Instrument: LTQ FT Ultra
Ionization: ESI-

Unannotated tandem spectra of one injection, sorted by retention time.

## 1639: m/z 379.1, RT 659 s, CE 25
m/z 337.1 <100%>.

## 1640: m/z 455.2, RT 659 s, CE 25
m/z 411.2 <100%>.

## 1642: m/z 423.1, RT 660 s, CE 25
m/z 381.1 <100%> / 407.1 <68%>.

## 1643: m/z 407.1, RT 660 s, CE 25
m/z 363.1 <100%>.

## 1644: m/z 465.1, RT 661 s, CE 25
m/z 421.2 <100%>.

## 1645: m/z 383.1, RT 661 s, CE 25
m/z 339.0 <100%>.

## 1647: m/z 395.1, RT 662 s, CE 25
m/z 351.1 <100%>.

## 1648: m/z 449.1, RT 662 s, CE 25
m/z 405.1 <100%>.

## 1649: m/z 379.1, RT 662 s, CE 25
m/z 335.1 <100%>.

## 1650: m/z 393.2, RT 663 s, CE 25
m/z 349.1 <100%>.

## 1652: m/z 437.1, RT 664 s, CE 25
m/z 393.1 <100%>.

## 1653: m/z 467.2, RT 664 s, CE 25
m/z 423.0 <100%> / 449.0 <76%>.

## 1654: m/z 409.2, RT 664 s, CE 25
m/z 367.1 <100%> / 393.1 <68%>.

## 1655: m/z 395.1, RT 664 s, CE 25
m/z 353.1 <100%>.

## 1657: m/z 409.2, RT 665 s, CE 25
m/z 365.1 <100%>.

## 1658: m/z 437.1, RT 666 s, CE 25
m/z 395.1 <100%> / 421.1 <74%>.

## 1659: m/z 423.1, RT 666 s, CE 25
m/z 379.1 <100%>.

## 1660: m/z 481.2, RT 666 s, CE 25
m/z 437.1 <100%> / 463.1 <75%>.

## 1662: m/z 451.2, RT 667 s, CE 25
m/z 407.1 <100%>.

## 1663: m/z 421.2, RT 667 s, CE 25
m/z 377.1 <100%>.

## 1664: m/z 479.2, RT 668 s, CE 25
m/z 435.0 <100%>.

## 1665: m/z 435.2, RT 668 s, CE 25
m/z 391.1 <100%>.

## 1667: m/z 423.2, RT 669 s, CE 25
m/z 381.1 <100%> / 407.1 <64%>.

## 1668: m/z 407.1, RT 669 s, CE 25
m/z 363.1 <100%>.

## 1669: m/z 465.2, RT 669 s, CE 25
m/z 421.1 <100%>.

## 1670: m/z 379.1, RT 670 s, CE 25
m/z 337.1 <100%>.

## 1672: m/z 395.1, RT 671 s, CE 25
m/z 351.1 <100%>.

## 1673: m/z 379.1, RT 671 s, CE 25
m/z 335.1 <100%>.

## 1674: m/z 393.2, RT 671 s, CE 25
m/z 349.1 <100%>.

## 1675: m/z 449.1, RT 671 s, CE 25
m/z 405.1 <100%>.

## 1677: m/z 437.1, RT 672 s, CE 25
m/z 393.1 <100%> / 419.0 <62%>.

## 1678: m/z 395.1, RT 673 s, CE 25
m/z 353.1 <100%>.

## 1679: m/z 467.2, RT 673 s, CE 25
m/z 423.1 <100%>.

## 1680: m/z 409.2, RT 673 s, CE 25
m/z 367.1 <100%> / 393.0 <78%>.

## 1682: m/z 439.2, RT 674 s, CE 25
m/z 395.1 <100%> / 421.0 <67%>.

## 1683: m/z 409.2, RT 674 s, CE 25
m/z 365.1 <100%> / 391.1 <47%>.

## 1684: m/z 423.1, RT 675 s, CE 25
m/z 379.1 <100%> / 405.0 <44%>.

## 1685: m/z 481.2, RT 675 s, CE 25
m/z 437.1 <100%> / 463.0 <73%>.

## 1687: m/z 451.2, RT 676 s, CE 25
m/z 407.1 <100%>.

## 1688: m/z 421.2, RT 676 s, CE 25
m/z 377.1 <100%>.

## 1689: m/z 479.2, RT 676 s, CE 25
m/z 435.1 <100%>.

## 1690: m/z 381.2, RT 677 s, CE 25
m/z 339.1 <100%>.

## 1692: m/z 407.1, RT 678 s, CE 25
m/z 363.1 <100%>.

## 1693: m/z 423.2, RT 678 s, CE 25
m/z 381.1 <100%>.

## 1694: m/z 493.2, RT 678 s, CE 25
m/z 449.1 <100%>.

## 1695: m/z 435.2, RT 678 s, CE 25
m/z 391.1 <100%>.

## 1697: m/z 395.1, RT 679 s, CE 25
m/z 351.0 <100%>.

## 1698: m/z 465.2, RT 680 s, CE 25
m/z 421.1 <100%>.

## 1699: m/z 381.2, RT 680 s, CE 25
m/z 337.1 <100%>.

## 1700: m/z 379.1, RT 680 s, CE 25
m/z 335.0 <100%>.

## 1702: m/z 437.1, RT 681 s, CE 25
m/z 393.1 <100%> / 419.0 <50%>.

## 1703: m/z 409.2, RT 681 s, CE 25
m/z 367.1 <100%> / 393.1 <77%>.

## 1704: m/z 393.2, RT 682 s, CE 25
m/z 349.1 <100%>.

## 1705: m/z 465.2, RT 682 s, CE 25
m/z 423.1 <100%> / 449.1 <74%>.

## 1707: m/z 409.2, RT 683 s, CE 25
m/z 365.1 <100%>.

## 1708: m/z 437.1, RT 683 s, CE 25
m/z 395.1 <100%> / 421.2 <63%>.

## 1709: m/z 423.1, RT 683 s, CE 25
m/z 379.1 <100%>.

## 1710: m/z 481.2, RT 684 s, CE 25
m/z 437.1 <100%>.

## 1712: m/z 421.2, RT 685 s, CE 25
m/z 377.1 <100%>.

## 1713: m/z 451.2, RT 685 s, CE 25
m/z 407.1 <100%>.

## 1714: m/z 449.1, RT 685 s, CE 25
m/z 405.1 <100%>.

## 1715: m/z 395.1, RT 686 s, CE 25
m/z 353.1 <100%>.

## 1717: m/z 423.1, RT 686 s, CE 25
m/z 381.1 <100%> / 407.1 <77%>.

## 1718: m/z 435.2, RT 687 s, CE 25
m/z 391.1 <100%>.

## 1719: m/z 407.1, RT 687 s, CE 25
m/z 363.0 <100%>.

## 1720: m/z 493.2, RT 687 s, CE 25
m/z 449.1 <100%>.

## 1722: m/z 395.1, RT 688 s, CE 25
m/z 351.1 <100%>.

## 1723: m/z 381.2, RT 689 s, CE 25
m/z 337.1 <100%>.

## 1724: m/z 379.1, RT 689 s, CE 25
m/z 335.0 <100%>.

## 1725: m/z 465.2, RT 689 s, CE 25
m/z 421.1 <100%>.

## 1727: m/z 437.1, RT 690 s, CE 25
m/z 393.1 <100%>.

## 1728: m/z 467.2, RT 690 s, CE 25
m/z 423.1 <100%>.

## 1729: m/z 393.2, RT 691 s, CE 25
m/z 349.1 <100%>.

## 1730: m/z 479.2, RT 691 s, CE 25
m/z 435.1 <100%>.

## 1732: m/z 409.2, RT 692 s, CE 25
m/z 365.1 <100%>.

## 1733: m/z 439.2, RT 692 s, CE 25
m/z 395.1 <100%> / 421.1 <61%>.

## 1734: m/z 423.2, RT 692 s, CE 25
m/z 379.1 <100%>.

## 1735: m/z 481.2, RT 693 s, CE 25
m/z 437.1 <100%> / 463.1 <81%>.

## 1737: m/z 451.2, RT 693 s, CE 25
m/z 407.1 <100%>.

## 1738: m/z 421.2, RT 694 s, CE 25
m/z 377.0 <100%>.

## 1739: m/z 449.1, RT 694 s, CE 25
m/z 405.1 <100%>.

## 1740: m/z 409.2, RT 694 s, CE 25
m/z 367.1 <100%>.

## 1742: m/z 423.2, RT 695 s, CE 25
m/z 381.1 <100%> / 407.1 <58%>.

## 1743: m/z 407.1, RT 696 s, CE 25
m/z 363.1 <100%>.

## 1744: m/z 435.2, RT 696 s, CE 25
m/z 391.1 <100%>.

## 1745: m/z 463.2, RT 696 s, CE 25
m/z 419.1 <100%>.

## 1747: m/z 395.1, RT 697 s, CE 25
m/z 351.1 <100%>.

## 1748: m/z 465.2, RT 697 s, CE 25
m/z 421.2 <100%>.

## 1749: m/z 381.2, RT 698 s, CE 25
m/z 337.1 <100%>.

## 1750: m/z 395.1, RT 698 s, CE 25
m/z 353.2 <100%>.

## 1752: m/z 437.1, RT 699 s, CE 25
m/z 393.1 <100%>.

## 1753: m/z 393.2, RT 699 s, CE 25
m/z 349.1 <100%>.

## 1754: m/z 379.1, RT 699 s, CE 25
m/z 335.1 <100%>.

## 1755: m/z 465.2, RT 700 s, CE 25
m/z 423.1 <100%>.

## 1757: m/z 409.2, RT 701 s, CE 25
m/z 365.1 <100%>.

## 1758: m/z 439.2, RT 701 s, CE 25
m/z 395.1 <100%> / 421.1 <68%>.

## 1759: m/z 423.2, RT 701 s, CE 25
m/z 379.1 <100%>.

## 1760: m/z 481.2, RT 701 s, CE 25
m/z 437.1 <100%>.

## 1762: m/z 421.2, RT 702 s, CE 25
m/z 377.1 <100%>.

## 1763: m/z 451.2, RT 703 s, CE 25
m/z 407.1 <100%> / 433.1 <55%>.
